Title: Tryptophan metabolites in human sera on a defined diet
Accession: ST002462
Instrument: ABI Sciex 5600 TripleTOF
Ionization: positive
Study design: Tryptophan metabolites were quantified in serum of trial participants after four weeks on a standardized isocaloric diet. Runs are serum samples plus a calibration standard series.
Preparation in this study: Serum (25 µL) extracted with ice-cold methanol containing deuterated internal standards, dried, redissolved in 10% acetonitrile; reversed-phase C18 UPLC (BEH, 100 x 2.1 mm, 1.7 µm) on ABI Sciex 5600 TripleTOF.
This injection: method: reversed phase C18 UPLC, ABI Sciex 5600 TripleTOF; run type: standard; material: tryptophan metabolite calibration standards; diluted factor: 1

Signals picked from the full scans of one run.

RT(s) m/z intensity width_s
435 206.046 1.7e2 32
435 234.968 1.7e2 21
435 142.100 1.6e2 11
435 260.967 1.6e2 18
435 182.981 1.6e2 23
435 158.170 1.6e2 21
435 155.986 1.6e2 9
435 128.082 1.5e2 18
435 223.195 1.5e2 28
435 241.134 1.5e2 21
435 123.127 1.5e2 28
435 124.051 1.4e2 18
435 174.130 1.4e2 23
435 141.082 1.4e2 53
435 251.153 1.4e2 34
435 172.116 1.3e2 34
435 200.096 1.3e2 18
435 99.052 1.3e2 37
435 116.081 1.3e2 21
435 186.005 1.3e2 53
435 147.966 1.2e2 18
435 171.099 1.2e2 23
435 218.952 1.1e2 23
435 144.974 1.1e2 25
435 158.134 1.1e2 30
435 136.125 1.1e2 25
435 129.965 1.1e2 39
435 218.048 1.1e2 14
435 153.143 1.0e2 41
435 213.945 9.8e1 25
435 148.111 9.7e1 25
435 184.153 9.7e1 32
435 86.103 8.1e1 44
435 143.047 8.0e1 21
435 175.058 7.7e1 34
435 135.008 7.3e1 55
435 199.191 6.8e1 21
435 213.172 6.7e1 23
435 172.077 6.6e1 21
437 220.137 2.1e2 44
437 102.100 1.4e2 44
437 171.165 1.1e2 32
437 163.092 9.7e1 39
437 151.127 7.9e1 44
437 53.943 7.2e1 23
437 57.938 7.1e1 55
437 98.069 6.8e1 37
437 87.051 4.0e1 28
439 122.975 2.2e2 44
439 87.949 2.1e2 30
439 221.177 1.9e2 34
439 184.906 1.9e2 41
439 141.997 1.8e2 34
439 158.018 1.7e2 41
439 141.106 1.6e2 14
439 139.053 1.6e2 28
439 176.994 1.6e2 34
439 125.997 1.4e2 28
439 151.937 1.3e2 14
439 150.143 1.3e2 28
439 108.055 1.3e2 21
439 184.119 1.3e2 12
439 130.097 1.2e2 41
439 225.281 1.2e2 9
439 245.882 1.1e2 32
439 126.067 1.0e2 57
439 223.087 1.0e2 37
439 135.056 1.0e2 44
439 191.126 1.0e2 37
439 151.091 9.4e1 34
439 143.949 8.8e1 37
439 97.108 7.0e1 32
439 89.067 5.5e1 23
442 85.001 1.2e2 37
442 160.977 1.2e2 23
442 53.847 1.1e2 37
442 219.923 1.1e2 41
442 109.077 9.6e1 37
442 210.961 7.8e1 18
442 91.018 6.1e1 44
442 81.023 5.0e1 23
444 217.183 1.8e2 25
444 234.119 1.8e2 23
444 152.088 1.6e2 25
444 207.969 1.5e2 7
444 91.061 1.5e2 46
444 139.976 1.3e2 34
444 143.096 1.3e2 23
444 185.944 1.2e2 18
444 165.081 1.2e2 7
444 154.982 1.2e2 23
444 81.944 1.2e2 46
444 123.093 1.1e2 32
444 118.975 1.1e2 34
444 243.993 1.0e2 28
444 105.964 8.6e1 51
444 178.141 8.6e1 41
444 96.053 8.4e1 37
444 185.172 7.3e1 32
444 178.180 5.7e1 30
